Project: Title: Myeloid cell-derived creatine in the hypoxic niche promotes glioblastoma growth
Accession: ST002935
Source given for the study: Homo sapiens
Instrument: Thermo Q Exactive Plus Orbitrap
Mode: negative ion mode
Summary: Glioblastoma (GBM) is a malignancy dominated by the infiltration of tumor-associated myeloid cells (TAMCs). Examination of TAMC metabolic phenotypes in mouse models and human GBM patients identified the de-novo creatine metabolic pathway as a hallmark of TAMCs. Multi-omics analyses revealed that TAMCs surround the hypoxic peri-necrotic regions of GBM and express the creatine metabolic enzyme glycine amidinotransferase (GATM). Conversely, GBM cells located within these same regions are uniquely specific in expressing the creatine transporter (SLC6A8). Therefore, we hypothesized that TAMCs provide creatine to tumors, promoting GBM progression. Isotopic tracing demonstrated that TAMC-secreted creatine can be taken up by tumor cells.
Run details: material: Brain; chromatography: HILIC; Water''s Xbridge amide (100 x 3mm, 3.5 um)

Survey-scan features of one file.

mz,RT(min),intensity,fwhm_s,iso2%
225.0614,11.21,2.9e6,15,-
114.0195,11.21,2.3e6,15,-
163.0247,11.21,1.4e6,12,-
272.0886,11.21,9.4e5,10,-
147.0298,11.21,6.0e5,54,-
204.0511,11.21,5.3e5,15,-
274.0931,11.21,4.0e5,8,-
281.2485,11.21,3.7e5,66,-
372.2254,11.21,2.8e5,14,-
112.0403,11.21,1.7e5,17,-
171.0063,11.24,5.7e5,10,-
132.0469,11.24,4.6e5,10,-
312.0936,11.24,3.6e5,10,-
253.2172,11.24,3.0e5,19,-
141.0227,11.31,6.4e5,25,-
247.0934,11.31,6.0e5,14,-
107.9964,11.31,3.8e5,56,-
65.0144,11.31,3.4e5,41,-
141.0242,11.31,2.7e5,19,-
217.0297,11.34,1.8e6,17,-
141.0113,11.34,6.4e5,17,-
117.0193,11.34,5.1e5,54,-
160.0613,11.34,3.1e5,14,-
103.0036,11.34,2.7e5,43,-
245.1254,11.34,2.7e5,14,-
243.0273,11.34,2.1e5,14,-
118.9694,11.34,2.0e5,23,-
320.9971,11.34,1.7e5,16,-
334.1258,11.34,1.3e5,17,-
113.0356,11.34,1.3e5,39,-
102.0196,11.34,1.2e5,19,-
112.9855,11.37,2.1e6,14,-
273.1454,11.37,2.0e6,14,-
301.0331,11.37,4.5e5,17,-
160.9114,11.37,4.5e5,45,-
156.9977,11.37,3.8e5,12,-
155.0654,11.37,3.1e5,41,-
140.9721,11.37,2.0e5,17,-
134.8651,11.37,1.8e5,27,-
121.0390,11.37,1.7e5,23,-
122.0247,11.37,1.6e5,53,-
119.0303,11.37,1.3e5,16,-
236.0652,11.37,1.3e5,35,-
159.0296,11.37,1.0e5,14,-
95.0250,11.37,7.8e4,37,-
96.9696,11.40,2.6e6,12,-
357.1780,11.40,4.4e5,14,-
265.0562,11.40,4.1e5,14,-
125.9001,11.40,3.1e5,39,-
295.1272,11.40,2.5e5,10,-
113.0485,11.40,1.5e5,17,-
303.0302,11.40,1.4e5,12,-
358.2095,11.40,1.2e5,10,-
259.1299,11.44,3.1e5,12,-
156.0050,11.44,2.8e5,56,-
264.1088,11.44,2.7e5,14,-
98.0246,11.44,1.6e5,45,-
215.0149,11.44,1.5e5,39,-
112.9992,11.44,1.5e5,14,-
167.0825,11.44,1.4e5,35,-
133.0505,11.44,1.3e5,25,-
132.0915,11.44,1.2e5,45,-
147.0450,11.44,9.5e4,39,-
163.0764,11.44,9.3e4,41,-
225.1244,11.44,8.2e4,37,-
105.0386,11.44,6.4e4,41,-
421.0284,11.47,4.9e5,14,-
199.0195,11.47,4.7e5,14,-
280.0202,11.47,2.8e5,16,-
301.0515,11.47,1.8e5,43,-
118.0046,11.47,1.5e5,16,-
202.0720,11.47,1.4e5,37,-
130.0622,11.47,1.4e5,21,-
295.9942,11.47,1.3e5,10,-
428.0594,11.47,1.1e5,14,-
267.0905,11.47,1.1e5,41,-
144.9732,11.47,1.1e5,35,-
126.0559,11.47,9.3e4,39,-
185.0455,11.47,6.5e4,29,-
258.0382,11.50,2.9e6,14,-
327.0326,11.50,1.1e6,14,-
123.9020,11.50,7.8e5,55,-
126.9049,11.50,2.0e5,39,-
437.0026,11.50,1.9e5,12,-
288.1199,11.50,1.8e5,14,-
266.0882,11.50,1.8e5,19,-
374.0767,11.50,1.1e5,12,-
197.0487,11.50,1.0e5,43,-
331.1262,11.50,8.9e4,29,-
89.0374,11.50,7.0e4,25,-
204.0875,11.50,6.0e4,16,-
346.0559,11.53,1.9e6,14,-
151.0148,11.53,1.4e6,49,-
302.0648,11.53,4.1e5,17,-
156.9975,11.53,3.5e5,14,-
130.0918,11.53,1.8e5,33,-
202.0357,11.53,1.8e5,16,-
119.0393,11.53,1.6e5,12,-
349.0150,11.53,1.4e5,10,-
191.0560,11.53,1.2e5,31,-
